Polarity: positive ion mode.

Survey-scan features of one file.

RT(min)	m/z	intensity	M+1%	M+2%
14.87	113.959	1.4e1	-	-
14.88	536.521	7.6e1	-	-
14.88	537.514	3.3e1	-	-
14.88	677.685	1.4e1	-	-
14.89	522.498	8.4e1	-	-
14.89	179.000	1.7e1	-	-
14.89	730.581	8.1e0	-	-
14.90	574.540	5.4e1	-	-
14.91	524.521	5.8e1	-	-
14.91	579.577	2.8e1	-	-
14.91	166.010	1.4e1	-	-
14.92	140.998	7.6e1	-	-
14.92	550.531	6.2e1	-	-
14.92	634.622	4.7e1	54	-
14.92	470.457	2.6e1	-	-
14.92	538.542	6.4e1	-	-
14.92	535.508	4.1e1	-	-
14.92	616.574	4.0e1	-	-
14.92	284.920	3.6e1	-	-
14.92	615.565	2.1e1	-	-
14.92	113.975	1.4e1	-	-
14.93	566.557	5.8e1	-	-
14.93	644.601	3.2e1	-	-
14.93	659.633	1.4e1	-	-
14.94	498.512	4.1e1	-	-
14.94	658.640	2.3e1	-	-
14.95	624.635	5.1e1	-	-
14.95	504.438	2.9e1	-	-
14.95	495.482	2.6e1	-	-
14.96	496.489	7.5e1	-	-
14.96	604.597	5.8e1	-	-
14.96	245.884	3.8e1	-	-
14.96	256.914	2.2e1	-	-
14.96	354.925	1.5e1	-	-
14.96	136.023	1.3e1	-	-
14.97	140.994	7.9e1	-	-
14.97	538.530	6.8e1	-	-
14.98	594.595	6.1e1	-	-
14.98	484.485	4.0e1	-	-
14.98	666.682	2.2e1	-	-
14.98	668.588	1.1e1	-	-
14.98	496.479	7.1e1	-	-
14.98	146.979	2.6e1	-	-
14.98	601.546	1.8e1	-	-
14.99	624.617	5.1e1	-	-
15.00	646.623	5.4e1	-	-
15.00	561.527	2.7e1	-	-
15.00	154.973	2.5e1	-	-
15.00	645.590	2.0e1	-	-
15.00	224.989	1.9e1	-	-
15.01	508.487	8.0e1	-	-
15.01	563.547	4.1e1	-	-
15.01	537.522	3.7e1	-	-
15.01	664.683	3.7e1	-	-
15.01	603.555	2.3e1	-	-
15.01	146.989	1.9e1	-	-
15.01	167.986	1.6e1	-	-
15.01	128.958	9.4e0	-	-
15.02	546.503	6.0e1	-	-
15.02	632.620	4.7e1	-	-
15.02	110.019	4.3e1	-	-
15.02	138.977	4.0e1	-	-
15.02	183.967	2.9e1	-	-
15.03	620.612	6.9e1	-	-
15.03	498.503	4.5e1	-	-
15.03	470.466	4.0e1	-	-
15.03	660.651	3.5e1	-	-
15.03	647.617	3.3e1	-	-
15.03	640.594	2.2e1	-	-
15.03	645.607	2.2e1	-	-
15.03	524.512	9.0e1	-	-
15.03	638.651	3.9e1	-	-
15.04	552.554	7.8e1	-	-
15.04	137.967	3.2e1	-	-
15.04	102.507	1.5e1	-	-
15.05	144.985	5.9e1	-	-
15.05	142.993	5.3e1	-	-
15.05	482.458	4.5e1	-	-
15.05	137.973	2.6e1	-	-
15.05	125.979	2.3e1	-	-
15.06	548.524	8.4e1	-	-
15.06	592.585	8.1e1	-	-
15.06	480.444	5.0e1	-	-
15.06	486.502	1.7e1	-	-
15.07	553.547	3.2e1	-	-
15.07	519.471	2.8e1	-	-
15.07	488.432	9.0e0	-	-
15.08	243.889	8.0e1	-	-
15.08	115.967	6.4e1	-	-
15.08	648.644	5.4e1	-	-
15.08	114.021	3.1e1	-	-
15.08	369.292	2.2e1	-	-
15.08	598.618	2.1e1	-	-
15.08	103.960	1.8e1	-	-
15.08	354.931	1.6e1	-	-
15.08	599.489	1.5e1	-	-
15.08	136.030	1.5e1	-	-
15.09	101.071	7.8e1	-	-
15.09	526.531	7.3e1	-	-
15.09	614.562	3.2e1	-	-
15.09	520.492	7.7e1	34	-
15.09	551.530	5.4e1	-	-
15.09	619.608	3.7e1	-	-
15.10	618.596	7.1e1	-	-
15.10	145.958	6.6e1	-	-
15.10	101.508	5.1e1	-	-
15.10	492.460	4.2e1	-	-
15.10	688.678	3.3e1	-	-
15.10	167.985	1.5e1	-	-
15.11	560.517	6.8e1	-	-
15.11	165.992	5.5e1	-	-
15.11	535.496	4.5e1	-	-
15.11	146.983	3.5e1	-	-
15.12	534.500	9.1e1	-	-
15.12	578.568	7.3e1	-	-
15.12	113.963	3.1e1	-	-
15.12	657.627	2.0e1	-	-
15.12	617.538	1.7e1	-	-
15.12	457.358	1.3e1	-	-
15.12	102.515	1.1e1	-	-
15.13	576.546	8.1e1	-	-
15.13	494.471	6.8e1	-	-
15.13	604.568	6.1e1	-	-
15.13	563.533	4.5e1	-	-
15.13	518.480	3.9e1	-	-
15.13	633.628	3.3e1	-	-
15.13	680.694	2.7e1	-	-
15.13	675.636	2.6e1	-	-
15.13	556.608	2.2e1	-	-
15.14	598.499	4.1e1	-	-
15.14	527.529	3.6e1	-	-
15.14	569.586	3.4e1	-	-
15.14	284.896	2.1e1	-	-
15.14	438.419	1.3e1	-	-
15.14	594.595	7.9e1	-	-
15.14	608.614	7.1e1	-	-
15.14	602.558	6.5e1	-	-
15.14	514.530	2.6e1	-	-
15.14	598.625	2.5e1	-	-
15.14	136.025	1.9e1	-	-
15.14	667.681	1.8e1	-	-
15.15	496.481	8.2e1	-	-
15.15	592.577	7.7e1	-	-
15.15	636.640	6.4e1	-	-
15.15	498.509	6.0e1	-	-
15.15	565.557	5.2e1	-	-
15.15	549.515	4.7e1	-	-
15.15	609.599	3.8e1	-	-
15.15	653.660	2.5e1	-	-
15.16	508.483	9.2e1	-	-
15.16	539.510	4.1e1	-	-
15.16	730.716	2.1e1	-	-
15.17	532.483	6.6e1	-	-
15.17	546.505	6.1e1	-	-
15.17	656.591	3.1e1	-	-
15.17	720.701	2.2e1	-	-
15.17	442.440	1.9e1	-	-
15.17	113.520	1.5e1	-	-
15.17	293.894	8.1e0	-	-
15.18	618.590	7.5e1	-	-
15.18	630.602	5.5e1	-	-
15.18	700.659	2.9e1	-	-
15.18	493.454	2.5e1	-	-
15.19	610.621	5.2e1	-	-
15.19	110.020	4.4e1	-	-
15.19	103.954	1.7e1	-	-
15.20	506.473	6.8e1	-	-
15.20	646.636	6.2e1	-	-
15.20	101.009	4.4e1	-	-
15.20	702.686	3.2e1	-	-
15.20	101.965	2.6e1	-	-
15.20	615.566	2.4e1	-	-
15.20	722.728	1.7e1	-	-
15.20	464.408	1.5e1	-	-
15.20	590.569	7.4e1	-	-
15.20	579.568	5.1e1	-	-
15.20	619.579	3.3e1	-	-
15.20	476.418	2.4e1	-	-
15.20	178.991	2.0e1	-	-
15.20	274.903	2.0e1	-	-
15.21	706.694	3.3e1	-	-
15.21	533.494	2.9e1	-	-
15.21	124.966	1.6e1	-	-
15.22	100.011	7.7e1	-	-
15.22	482.480	4.9e1	-	-
15.22	468.455	3.8e1	-	-
15.23	145.961	6.9e1	-	-
15.23	593.595	5.7e1	-	-
15.23	146.982	4.0e1	-	-
15.23	518.469	3.9e1	-	-
15.24	574.533	6.9e1	-	-
15.24	498.498	5.6e1	-	-
15.24	664.653	5.4e1	-	-
15.24	154.973	2.7e1	-	-
15.25	508.485	9.2e1	-	-
15.25	526.535	8.6e1	-	-
15.25	648.655	8.5e1	-	-
15.25	142.996	5.5e1	-	-
15.25	484.488	4.7e1	-	-
15.25	583.590	3.4e1	-	-
